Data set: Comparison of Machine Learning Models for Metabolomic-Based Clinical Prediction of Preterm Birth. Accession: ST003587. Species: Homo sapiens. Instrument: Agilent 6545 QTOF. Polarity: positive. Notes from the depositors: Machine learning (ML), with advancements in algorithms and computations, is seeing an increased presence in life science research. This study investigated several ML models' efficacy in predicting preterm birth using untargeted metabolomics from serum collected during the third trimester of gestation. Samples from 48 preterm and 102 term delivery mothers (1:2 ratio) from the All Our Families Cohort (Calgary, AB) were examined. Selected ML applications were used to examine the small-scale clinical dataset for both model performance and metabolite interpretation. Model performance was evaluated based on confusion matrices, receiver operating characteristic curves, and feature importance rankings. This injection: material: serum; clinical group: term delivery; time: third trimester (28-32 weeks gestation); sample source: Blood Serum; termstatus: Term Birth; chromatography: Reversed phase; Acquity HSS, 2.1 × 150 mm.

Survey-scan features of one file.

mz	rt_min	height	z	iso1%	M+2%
431.297	9.33	3.3e3	-	-	-
494.323	9.35	9.7e3	-	-	-
437.192	9.38	5.1e3	1	23	-
335.161	9.38	3.4e3	1	18	-
253.141	9.39	3.9e4	1	7	1
274.180	9.42	6.1e3	1	16	-
439.229	9.43	3.5e3	1	17	-
276.196	9.44	2.5e5	1	15	1
219.115	9.44	9.3e3	2	24	-
161.096	9.44	8.4e3	1	11	-
198.602	9.44	6.5e3	2	23	-
366.164	9.44	6.5e3	1	17	-
336.195	9.44	4.5e3	2	38	-
298.177	9.44	4.3e3	1	15	-
259.169	9.44	3.5e3	1	18	-
665.443	9.47	3.8e3	-	-	-
359.218	9.51	6.1e3	1	16	-
368.115	9.51	1.6e4	1	13	51
346.133	9.51	1.2e4	1	12	62
332.138	9.51	3.6e3	1	18	30
249.182	9.51	3.4e3	-	-	-
520.339	9.54	2.6e4	1	18	3
542.321	9.54	7.8e3	1	20	-
279.646	9.54	4.2e3	2	28	-
621.417	9.57	4.3e3	1	30	-
544.338	9.59	3.8e3	1	27	-
359.218	9.64	3.6e3	1	17	-
478.292	9.65	8.3e3	1	19	-
453.245	9.65	8.0e3	1	16	-
502.292	9.67	5.7e3	-	-	-
577.391	9.67	5.0e3	1	25	-
525.303	9.69	1.2e5	1	23	3
255.193	9.71	4.4e3	1	14	-
279.647	9.71	2.3e4	2	24	-
539.313	9.71	4.1e3	2	58	-
590.320	9.71	3.8e3	1	27	-
520.340	9.72	2.7e5	1	26	3
542.322	9.72	2.5e5	1	24	-
568.337	9.72	4.6e3	1	24	-
104.107	9.73	5.1e3	-	-	-
544.339	9.74	5.2e4	1	20	2
566.321	9.74	4.0e4	1	20	-
453.245	9.75	1.3e4	1	18	3
291.647	9.75	4.5e3	2	32	-
241.178	9.78	3.4e4	1	8	-
411.271	9.80	4.2e3	1	21	-
533.365	9.81	3.9e3	1	29	-
496.339	9.91	1.6e4	1	17	-
518.321	9.91	4.5e3	1	21	-
310.157	9.96	6.2e4	1	12	21
331.187	9.97	6.6e3	-	-	-
249.184	9.97	3.4e3	1	17	-
291.196	9.97	2.4e5	1	15	1
276.160	9.97	8.4e4	1	10	1
328.179	9.97	3.4e3	2	35	-
194.593	9.97	3.4e3	2	21	-
347.183	9.98	7.6e4	1	12	2
325.200	9.98	8.7e3	1	15	-
185.588	9.98	5.6e3	2	17	-
215.107	9.98	3.6e3	2	28	-
393.158	9.98	3.5e3	1	18	-
490.311	10.01	3.4e3	2	50	-
539.318	10.03	1.4e4	1	19	4
454.292	10.03	1.1e4	1	18	-
679.459	10.07	3.8e3	1	30	-
468.297	10.08	3.6e3	2	51	-
496.340	10.13	1.7e5	1	21	2
518.322	10.13	1.3e5	1	20	2
267.647	10.13	1.7e4	2	20	-
104.107	10.13	3.5e3	-	-	-
568.336	10.14	3.7e3	1	20	-
546.354	10.14	4.3e3	1	27	-
267.172	10.15	4.7e3	1	10	-
289.154	10.16	2.9e4	1	7	1
446.284	10.22	3.8e3	2	44	-
90.507	10.31	7.1e3	-	-	-
347.266	10.34	4.2e3	1	16	-
178.088	10.35	3.7e3	2	22	-
235.169	10.36	2.9e4	1	11	-
331.187	10.37	8.2e3	1	14	-
194.593	10.37	5.0e3	2	19	-
309.206	10.38	2.4e4	1	13	2
553.335	10.40	1.8e5	1	24	3
531.352	10.40	9.3e3	1	22	7
548.378	10.40	7.0e3	1	24	5
285.153	10.40	4.2e3	2	29	-
269.209	10.44	2.1e4	1	11	-
313.234	10.44	1.3e4	1	14	-
522.355	10.46	2.3e4	1	20	3
544.336	10.46	6.8e3	1	19	4
357.260	10.46	5.7e3	1	14	-
481.277	10.49	4.8e4	1	17	2
365.135	10.62	6.5e3	1	15	-
178.581	10.65	5.1e3	2	22	-
421.232	10.65	3.4e3	1	15	-
277.180	10.66	1.7e4	1	13	-
262.143	10.66	4.5e3	1	14	-
281.172	10.81	6.1e3	1	12	-
121.051	10.83	3.6e4	-	-	-
379.187	10.88	1.0e4	1	18	3
